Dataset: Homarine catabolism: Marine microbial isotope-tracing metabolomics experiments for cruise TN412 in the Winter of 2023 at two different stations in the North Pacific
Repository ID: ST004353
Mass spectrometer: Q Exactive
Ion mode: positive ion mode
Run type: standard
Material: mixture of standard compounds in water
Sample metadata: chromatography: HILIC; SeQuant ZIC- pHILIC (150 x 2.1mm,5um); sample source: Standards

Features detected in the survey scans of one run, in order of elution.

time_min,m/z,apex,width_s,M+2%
5.21,107.071,4.9e4,115,-
5.21,506.236,3.9e4,10,-
5.21,461.181,3.3e4,10,-
5.23,72.081,1.4e5,87,-
5.23,480.195,1.1e5,13,-
5.23,785.180,4.9e4,13,-
5.23,481.187,4.6e4,16,-
5.23,75.100,4.4e4,65,-
5.23,288.956,4.4e4,15,-
5.23,424.263,3.5e4,8,-
5.23,89.080,2.5e4,17,-
5.24,112.062,7.3e4,17,-
5.24,98.985,4.4e4,97,-
5.24,682.919,3.5e4,10,-
5.24,630.034,3.0e4,5,-
5.26,418.947,1.2e5,14,-
5.26,264.979,7.3e4,14,-
5.26,399.109,5.0e4,14,-
5.26,259.148,3.9e4,35,-
5.26,420.146,3.3e4,5,-
5.26,285.200,3.2e4,13,-
5.28,223.977,2.1e5,519,-
5.28,391.284,1.4e5,281,-
5.28,284.295,1.0e5,174,-
5.28,362.093,3.9e4,45,-
5.28,282.279,2.9e4,9,-
5.29,326.953,4.5e4,19,-
5.31,366.373,2.9e4,8,-
5.31,152.047,2.8e4,44,-
5.31,215.034,2.8e4,7,-
5.32,126.092,5.3e4,25,-
5.34,366.063,9.6e4,23,-
5.34,159.031,3.9e4,40,-
5.34,250.051,3.3e4,15,-
5.34,260.940,3.1e4,11,-
5.34,240.170,2.7e4,9,-
5.35,194.968,8.2e4,27,-
5.35,334.310,3.0e4,11,-
5.35,197.128,2.7e4,10,-
5.37,161.096,8.3e4,110,-
5.37,288.290,2.8e4,15,-
5.38,108.081,2.8e4,16,-
5.40,383.218,7.6e4,144,-
5.40,158.154,4.0e4,45,-
5.41,492.324,5.2e4,53,-
5.41,234.918,3.8e4,9,-
5.41,256.059,2.8e4,7,-
5.43,124.041,3.5e4,37,-
5.46,111.805,6.6e4,37,-
5.46,112.051,4.6e4,7,-
5.46,179.093,4.4e4,5,-
5.46,88.051,4.4e4,17,-
5.46,195.088,3.9e4,16,-
5.46,168.946,3.5e4,6,-
5.46,334.944,2.9e4,13,-
5.46,230.140,2.8e4,5,-
5.47,340.348,4.5e4,140,-
5.47,82.014,3.0e4,16,-
5.47,142.123,2.6e4,11,-
5.49,106.066,4.0e4,21,-
5.49,77.039,3.9e4,40,-
5.50,91.030,1.1e5,38,-
5.50,136.087,1.1e5,5,-
5.50,163.098,5.0e4,7,-
5.50,105.045,4.3e4,37,-
5.50,164.093,4.2e4,48,-
5.50,123.067,3.4e4,10,-
5.50,157.097,3.1e4,9,-
5.50,167.093,2.8e4,10,-
5.50,432.239,2.5e4,8,-
5.52,353.936,7.0e4,30,-
5.53,226.053,3.1e4,15,-
5.53,186.185,2.6e4,8,-
5.55,294.952,1.9e5,42,-
5.55,104.107,4.7e4,4,-
5.55,325.924,2.9e4,7,-
5.55,244.263,2.4e4,15,-
5.56,533.866,3.1e4,7,-
5.58,154.048,3.7e4,8,-
5.58,420.146,3.0e4,33,-
5.58,141.114,2.8e4,13,-
5.59,261.121,1.4e5,48,-
5.59,383.971,6.5e4,13,-
5.59,213.910,5.7e4,10,-
5.59,279.159,5.2e4,6,-
5.59,112.421,5.0e4,13,-
5.59,135.102,4.0e4,16,-
5.61,316.189,6.5e4,39,-
5.61,114.055,6.4e4,40,-
5.61,335.978,5.1e4,35,-
5.61,158.081,2.9e4,42,-
5.61,424.264,2.9e4,20,-
5.61,360.324,2.8e4,27,-
5.61,108.081,2.7e4,5,-
5.63,262.144,3.7e4,33,-
5.63,213.160,2.5e4,7,-
5.63,208.170,2.4e4,7,-
5.64,266.007,3.1e4,18,-
5.66,119.082,4.4e4,19,-
5.67,366.373,2.8e4,37,-
